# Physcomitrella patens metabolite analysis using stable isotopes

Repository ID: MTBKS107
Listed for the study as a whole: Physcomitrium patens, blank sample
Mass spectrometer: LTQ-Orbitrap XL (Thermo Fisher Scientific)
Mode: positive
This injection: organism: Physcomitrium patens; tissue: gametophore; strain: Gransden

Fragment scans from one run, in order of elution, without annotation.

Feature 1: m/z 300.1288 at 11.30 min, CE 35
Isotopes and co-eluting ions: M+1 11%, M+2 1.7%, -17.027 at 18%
Mass:
103.033 121.022 282.165 282.825 283.952
intensity:
1531 10000 977 8594 313

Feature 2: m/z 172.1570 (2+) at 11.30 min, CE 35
Mass:
55.037 142.677 163.735 255.148 272.235
intensity:
267 1340 10000 1053 1307

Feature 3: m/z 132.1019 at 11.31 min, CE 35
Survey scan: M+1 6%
Mass:
86.074
intensity:
10000

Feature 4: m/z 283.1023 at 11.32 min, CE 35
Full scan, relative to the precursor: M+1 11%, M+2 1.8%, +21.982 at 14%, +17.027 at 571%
Mass:
102.946 121.005 134.178 135.113 170.117 210.209 211.190 224.067 237.207 240.231 241.104 247.257 265.162 267.022 274.278
intensity:
2334 10000 2390 500 232 460 629 232 388 1266 359 409 2893 578 281

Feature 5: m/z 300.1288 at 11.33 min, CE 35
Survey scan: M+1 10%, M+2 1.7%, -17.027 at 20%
Mass:
103.072 121.055 281.980 282.768 283.934
intensity:
1630 10000 898 8770 375

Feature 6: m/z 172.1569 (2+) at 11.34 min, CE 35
Mass:
55.073 142.706 163.728 227.311 255.116 272.265
intensity:
226 1427 10000 221 1135 1371

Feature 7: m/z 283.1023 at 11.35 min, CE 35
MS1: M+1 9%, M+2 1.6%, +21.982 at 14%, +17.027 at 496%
Mass:
103.040 121.010 134.075 135.162 154.183 167.130 211.270 213.114 237.157 238.273 240.247 241.248 247.083 251.179 265.154 267.106
intensity:
2272 10000 1781 400 313 202 552 272 446 217 806 307 339 281 2330 418

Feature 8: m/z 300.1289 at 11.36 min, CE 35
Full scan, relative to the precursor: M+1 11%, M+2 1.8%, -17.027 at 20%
Mass:
103.118 121.003 122.125 282.189 282.864 283.952
intensity:
1343 10000 238 2451 6841 392

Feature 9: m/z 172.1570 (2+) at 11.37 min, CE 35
Mass:
55.089 142.646 163.696 227.273 255.121 272.322
intensity:
243 1418 10000 255 1085 1366

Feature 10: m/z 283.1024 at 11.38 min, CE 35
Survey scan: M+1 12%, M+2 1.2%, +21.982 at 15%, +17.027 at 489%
Mass:
103.076 121.016 134.091 154.108 167.161 170.144 210.128 211.259 212.088 224.269 237.081 240.286 241.231 265.199 266.075 267.099
intensity:
2211 10000 2411 209 334 237 221 964 272 461 476 1172 408 3240 347 382

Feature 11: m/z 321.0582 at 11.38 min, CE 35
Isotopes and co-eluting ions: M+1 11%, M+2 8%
Mass:
156.074 161.022 171.126 187.024 191.057 192.138 201.105 203.053 207.245 211.064 217.126 218.074 219.117 231.234 232.245 234.113 244.126 260.186 261.109 275.008 276.084 277.217 278.188 283.180 292.013 292.970 303.087 304.302
intensity:
355 331 420 827 350 403 2122 293 335 358 468 299 1129 391 320 1638 968 364 1196 885 385 1390 529 269 344 263 10000 278

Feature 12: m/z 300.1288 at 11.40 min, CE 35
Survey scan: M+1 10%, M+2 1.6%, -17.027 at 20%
Mass:
103.029 121.108 122.153 280.957 282.249 282.891 284.027
intensity:
1475 10000 201 220 2192 7612 284

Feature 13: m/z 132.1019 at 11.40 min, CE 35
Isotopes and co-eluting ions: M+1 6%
Mass:
86.089
intensity:
10000

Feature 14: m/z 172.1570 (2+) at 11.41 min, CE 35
Mass:
55.062 142.665 163.684 255.140 272.267
intensity:
265 1412 10000 1119 1256

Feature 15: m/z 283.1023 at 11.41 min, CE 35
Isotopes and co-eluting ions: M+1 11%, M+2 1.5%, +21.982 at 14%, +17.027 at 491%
Mass:
103.096 120.980 122.101 134.088 138.968 153.988 167.100 210.089 211.217 237.128 238.242 239.200 240.248 241.158 247.166 255.037 265.088 266.094 267.123
intensity:
2347 10000 293 2676 261 411 448 515 935 355 281 409 1624 238 584 236 3291 246 695

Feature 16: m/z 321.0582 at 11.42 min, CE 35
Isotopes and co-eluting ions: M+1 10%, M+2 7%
Mass:
149.061 156.102 171.040 179.801 187.051 189.928 191.045 201.019 216.188 217.159 218.015 219.037 231.283 232.031 234.210 236.923 257.199 259.299 260.902 275.014 276.898 278.091 280.216 285.217 292.334 293.101 303.154 312.285
intensity:
285 430 435 439 716 528 570 2546 285 499 370 1138 294 275 538 345 764 295 907 1587 1335 674 270 281 555 271 10000 359

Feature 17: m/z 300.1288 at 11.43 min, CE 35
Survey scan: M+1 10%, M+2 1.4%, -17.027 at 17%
Mass:
103.029 121.027 122.093 282.765 283.821
intensity:
1469 10000 201 8931 311

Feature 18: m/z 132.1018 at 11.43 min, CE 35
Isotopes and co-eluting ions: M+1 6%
Mass:
86.091
intensity:
10000

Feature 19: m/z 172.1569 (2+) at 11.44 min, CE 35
Mass:
55.077 142.659 163.720 227.195 255.154 272.258 326.288
intensity:
233 1150 10000 205 1013 1321 205

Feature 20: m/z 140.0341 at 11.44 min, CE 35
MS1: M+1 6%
Mass:
122.038
intensity:
10000

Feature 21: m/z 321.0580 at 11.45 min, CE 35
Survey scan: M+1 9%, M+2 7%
Mass:
149.038 154.190 156.041 159.038 171.114 187.141 188.172 190.200 191.188 197.943 201.173 217.014 219.096 231.110 234.127 244.141 259.103 261.225 273.161 275.125 277.265 278.220 279.848 285.064 292.843 302.965 303.861
intensity:
226 320 601 210 214 483 221 586 343 344 876 362 339 532 637 232 363 804 320 753 728 303 343 512 415 10000 504

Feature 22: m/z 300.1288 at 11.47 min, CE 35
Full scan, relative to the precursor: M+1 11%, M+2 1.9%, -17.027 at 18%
Mass:
103.137 121.012 282.220 282.967
intensity:
1537 10000 3018 9165

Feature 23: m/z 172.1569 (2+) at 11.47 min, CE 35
Mass:
55.004 72.109 142.700 163.653 227.347 255.178 272.197
intensity:
229 209 1312 10000 257 1057 1333

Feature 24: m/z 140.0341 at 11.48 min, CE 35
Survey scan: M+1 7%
Mass:
122.012
intensity:
10000

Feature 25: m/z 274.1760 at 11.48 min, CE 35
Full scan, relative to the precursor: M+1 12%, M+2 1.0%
Mass:
100.031 114.084 196.230 256.001 257.204
intensity:
10000 2468 331 258 341

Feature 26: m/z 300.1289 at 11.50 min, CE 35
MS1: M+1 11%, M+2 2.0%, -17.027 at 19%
Mass:
103.103 121.007 195.766 282.144 282.829
intensity:
1501 10000 351 2319 9312

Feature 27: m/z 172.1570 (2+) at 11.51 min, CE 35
Mass:
142.597 163.686 255.154 272.268
intensity:
1165 10000 984 1193

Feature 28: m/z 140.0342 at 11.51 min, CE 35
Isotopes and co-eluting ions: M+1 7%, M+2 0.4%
Mass:
122.046
intensity:
10000

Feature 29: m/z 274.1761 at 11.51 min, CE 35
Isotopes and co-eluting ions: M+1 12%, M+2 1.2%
Mass:
100.102 196.185 257.245
intensity:
10000 223 302

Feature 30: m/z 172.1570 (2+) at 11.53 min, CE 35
Mass:
55.067 142.680 163.721 255.169 272.269
intensity:
201 1400 10000 1182 1321

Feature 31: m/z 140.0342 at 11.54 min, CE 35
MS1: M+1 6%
Mass:
122.022
intensity:
10000

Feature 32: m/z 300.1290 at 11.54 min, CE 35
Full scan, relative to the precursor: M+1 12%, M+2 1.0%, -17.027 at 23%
Mass:
103.119 121.030 254.185 269.161 282.132 282.836 290.829
intensity:
1510 9912 246 227 2886 10000 302

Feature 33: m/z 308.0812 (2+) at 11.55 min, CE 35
Mass:
130.094 131.023 179.116 233.153 242.955 243.697 245.113 261.389 270.512 271.206 275.984 276.641 290.133 299.473 300.237 355.147 356.180 357.110 358.198 383.120 410.516 411.147 468.246 484.157 485.366 486.129 487.048 540.025
intensity:
10000 382 471 233 692 2693 294 237 3550 222 1393 4399 516 9746 461 1709 928 9795 402 745 261 1225 220 706 1155 6108 257 1664

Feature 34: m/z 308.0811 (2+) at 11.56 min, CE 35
Mass:
130.014 131.123 179.088 231.109 243.519 245.257 261.570 270.508 271.160 276.505 277.191 290.198 299.408 300.282 355.147 356.974 358.161 382.911 410.282 411.178 484.064 485.319 486.152 487.105 539.295 540.144
intensity:
8745 382 316 243 2708 252 269 3113 208 4407 250 381 7788 572 649 10000 549 583 258 1238 441 1195 5288 488 324 1243

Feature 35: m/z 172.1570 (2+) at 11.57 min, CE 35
Mass:
54.970 142.691 163.648 255.123 272.244
intensity:
272 1295 10000 1117 1353

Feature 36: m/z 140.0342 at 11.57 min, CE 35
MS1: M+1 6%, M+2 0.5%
Mass:
121.981
intensity:
10000

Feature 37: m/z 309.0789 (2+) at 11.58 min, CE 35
Mass:
130.064 131.033 132.128 233.177 243.943 244.806 263.075 271.439 277.072 277.710 291.002 300.468 301.223 357.118 358.269 359.111 360.098 384.113 385.165 411.258 412.139 413.128 486.154 487.370 488.147 489.212 541.243 542.239
intensity:
10000 1404 269 224 1285 2350 330 3640 1724 3691 547 9487 735 2480 3086 8081 698 345 554 227 428 1220 915 3760 4978 476 617 983

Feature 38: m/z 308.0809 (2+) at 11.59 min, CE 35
Mass:
130.004 131.080 179.038 243.525 270.557 271.199 276.507 277.143 290.112 299.523 300.241 355.089 356.339 357.140 358.072 383.251 410.085 411.102 468.167 484.355 485.181 486.114 487.186 539.206 540.237 541.353
intensity:
9824 525 370 3347 3850 323 5200 486 306 9922 842 862 1512 10000 538 386 216 1571 261 484 798 6968 704 380 1754 209

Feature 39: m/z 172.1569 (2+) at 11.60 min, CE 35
Mass:
55.070 72.090 142.670 163.664 227.248 255.212 272.255
intensity:
217 208 1342 10000 204 1082 1256

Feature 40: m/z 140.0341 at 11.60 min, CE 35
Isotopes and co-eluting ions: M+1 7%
Mass:
122.035
intensity:
10000

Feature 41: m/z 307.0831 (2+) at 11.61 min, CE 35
Mass:
130.024 179.113 242.588 243.257 260.570 269.662 275.599 276.217 289.129 298.574 299.216 355.113 356.182 381.062 409.084 466.258 484.110 485.142 538.175
intensity:
8916 212 2272 504 253 2983 4443 206 720 8198 437 10000 470 643 1393 268 6904 489 1576

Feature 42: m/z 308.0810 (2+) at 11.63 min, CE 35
Mass:
130.068 131.101 179.053 233.095 243.464 244.309 245.096 247.531 261.776 270.550 271.283 276.505 277.167 290.109 299.533 300.266 355.125 356.368 357.116 358.194 383.103 411.063 468.204 484.068 485.981 487.100 539.114 540.215
intensity:
10000 609 310 249 3096 217 312 255 320 4343 244 4155 301 398 9380 675 668 1636 9868 616 710 1340 324 259 7979 685 265 1683

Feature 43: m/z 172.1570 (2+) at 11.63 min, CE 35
Mass:
54.986 142.689 163.712 255.109 272.254
intensity:
241 1376 10000 1077 1353

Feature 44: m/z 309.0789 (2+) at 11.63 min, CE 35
Mass:
130.013 131.060 179.165 180.984 233.122 243.955 244.771 262.433 271.401 277.438 278.211 291.057 300.401 301.276 357.085 358.092 359.125 360.089 384.118 384.964 412.293 413.101 486.164 487.341 488.153 489.168 541.117 542.274
intensity:
10000 1055 260 284 268 1421 2896 395 3813 5063 239 373 9512 441 2159 2681 8018 305 279 530 390 1054 830 2920 4358 358 649 1196

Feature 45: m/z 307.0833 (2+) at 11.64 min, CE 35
Mass:
130.102 131.137 178.993 231.139 242.670 261.219 269.672 275.569 276.179 289.227 298.564 299.228 355.118 356.142 381.044 409.160 466.236 484.130 485.165 538.070 539.219
intensity:
8975 221 224 313 2825 200 3765 3796 426 579 7173 773 10000 735 602 1229 215 6958 697 1648 332

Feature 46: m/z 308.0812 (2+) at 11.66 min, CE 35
Mass:
130.021 131.133 179.180 243.049 243.744 261.495 270.636 276.039 276.690 290.156 299.543 300.169 355.049 356.310 357.164 358.087 383.223 411.192 484.071 485.968 487.184 539.153 540.174
intensity:
8853 416 219 781 2751 299 3840 941 4004 237 9033 563 808 1087 10000 635 576 1410 320 7285 465 261 1483

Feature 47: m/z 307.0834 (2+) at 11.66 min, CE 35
Mass:
130.136 179.088 231.118 242.736 260.572 269.593 275.609 276.268 289.194 298.598 299.225 355.115 356.137 381.149 409.152 466.134 484.042 485.094 538.178
intensity:
9258 249 317 3489 239 3296 4214 204 463 8140 581 10000 501 643 1576 258 6958 499 1711

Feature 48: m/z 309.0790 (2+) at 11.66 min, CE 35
Mass:
130.005 131.053 233.192 244.126 244.870 262.493 270.939 271.631 276.957 277.689 300.336 301.258 357.137 358.128 359.075 360.284 385.059 411.078 412.117 413.183 486.094 487.268 488.143 489.095 541.098 542.152
intensity:
9956 1136 346 1652 1664 479 1023 2415 1947 3440 10000 464 2698 2297 7886 341 720 275 563 1076 1208 2551 4797 287 724 1338

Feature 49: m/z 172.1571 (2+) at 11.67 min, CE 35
Mass:
55.068 142.685 163.684 227.365 255.209 272.286
intensity:
223 1195 10000 204 1010 1321

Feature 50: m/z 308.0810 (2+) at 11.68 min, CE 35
Mass:
130.057 131.208 179.200 242.986 243.671 245.202 247.594 261.548 270.575 271.201 276.525 277.253 290.126 299.532 300.204 355.162 356.270 357.066 358.172 383.074 411.151 468.146 484.105 485.354 486.175 487.146 539.330 540.133
intensity:
10000 497 320 663 2426 271 227 270 3630 265 4639 419 329 8315 661 984 1088 9800 700 501 1505 306 429 1071 5786 555 308 1636

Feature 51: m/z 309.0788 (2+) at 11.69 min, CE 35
Mass:
130.055 131.115 181.040 233.151 243.824 244.696 270.980 271.610 277.324 291.191 300.000 300.651 357.048 358.089 359.098 360.149 384.203 385.135 411.109 412.286 413.106 470.152 486.057 487.226 488.122 540.127 541.138 542.239
intensity:
10000 877 204 227 1556 2808 1964 2393 5557 340 5107 5405 3135 2430 7656 238 261 394 324 597 1118 217 1903 2440 4749 447 738 1320
